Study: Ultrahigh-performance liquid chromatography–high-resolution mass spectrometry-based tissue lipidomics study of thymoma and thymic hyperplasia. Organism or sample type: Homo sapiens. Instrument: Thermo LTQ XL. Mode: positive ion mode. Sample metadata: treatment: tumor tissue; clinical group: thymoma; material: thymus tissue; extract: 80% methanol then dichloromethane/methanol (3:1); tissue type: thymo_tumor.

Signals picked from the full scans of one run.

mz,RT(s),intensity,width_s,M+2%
647.500,77,1.2e4,7,-
198.675,77,1.2e4,7,-
328.339,77,9.6e3,12,-
813.495,77,9.2e3,9,-
140.889,77,8.9e3,9,-
281.267,77,7.7e3,14,-
693.569,77,7.0e3,6,-
385.341,77,6.6e3,5,-
996.760,77,6.4e3,9,-
398.246,77,6.3e3,14,-
618.196,77,5.8e3,7,-
452.290,77,5.5e3,11,-
912.796,77,5.0e3,9,-
397.341,78,1.9e4,8,-
196.782,78,1.8e4,11,-
455.361,78,1.5e4,6,-
563.610,78,8.8e3,7,-
918.742,78,8.0e3,9,60
429.304,78,7.9e3,8,-
1005.685,78,7.5e3,5,-
704.498,78,5.9e3,6,-
304.254,78,5.7e3,6,-
244.190,78,5.6e3,12,-
504.307,78,5.6e3,6,-
965.928,78,5.6e3,9,-
282.285,79,5.0e4,11,-
563.568,79,4.6e4,8,-
417.320,79,2.5e4,6,-
415.351,79,1.6e4,6,-
723.158,79,1.0e4,6,-
487.335,79,9.7e3,7,-
310.310,79,8.3e3,9,-
283.288,79,7.9e3,9,-
299.312,79,6.6e3,6,-
459.307,79,5.4e3,13,-
282.270,80,2.9e4,13,-
625.531,80,2.9e4,6,-
563.525,80,2.4e4,10,-
340.393,80,2.3e4,5,-
682.516,80,1.8e4,6,-
282.290,80,1.8e4,10,-
282.295,80,1.3e4,10,-
534.353,80,1.1e4,7,-
1198.024,80,8.8e3,4,-
983.604,80,8.3e3,6,-
364.340,80,8.1e3,12,-
398.361,80,7.6e3,6,-
963.791,80,6.9e3,5,-
353.265,80,6.7e3,5,-
920.683,80,5.0e3,7,-
369.310,81,1.4e4,6,-
196.784,81,1.3e4,28,-
406.327,81,6.5e3,9,-
464.310,81,5.4e3,5,-
348.310,81,5.2e3,6,-
296.294,82,4.2e4,7,-
589.563,82,1.2e4,9,-
444.361,82,8.3e3,15,-
240.268,82,6.7e3,7,-
327.336,83,8.2e4,15,-
458.304,83,2.6e4,13,-
308.294,83,1.2e4,8,-
472.356,83,1.0e4,17,-
857.595,83,7.3e3,6,-
546.434,83,6.4e3,6,-
480.332,83,5.7e3,8,-
832.631,85,5.4e3,6,-
295.273,86,8.8e3,6,-
316.308,86,8.6e3,5,-
282.272,86,8.3e3,4,-
835.583,86,7.7e3,6,-
460.268,87,4.8e4,11,-
204.122,87,2.0e4,12,-
791.557,88,1.3e4,6,-
813.570,88,1.1e4,6,-
429.403,88,1.0e4,22,-
162.112,88,9.5e3,20,-
628.192,88,7.8e3,5,-
558.434,88,7.3e3,8,-
510.390,89,5.8e4,5,-
115.122,89,5.2e4,11,-
769.544,89,1.6e4,7,-
426.465,90,3.8e4,5,-
172.133,90,1.4e4,86,-
262.252,90,1.0e4,7,-
466.327,92,2.8e4,7,-
747.531,92,1.9e4,7,-
700.554,92,6.3e3,7,-
482.418,93,7.0e4,8,-
111.091,93,5.6e4,23,-
251.143,93,6.1e3,26,-
341.315,93,6.0e3,20,-
725.518,94,2.1e4,7,-
145.169,96,6.4e4,26,-
703.505,96,2.9e4,7,-
356.326,96,2.9e4,6,-
656.527,96,6.4e3,7,-
401.383,96,5.4e3,7,-
113.107,97,7.6e4,20,-
115.122,97,6.1e4,7,-
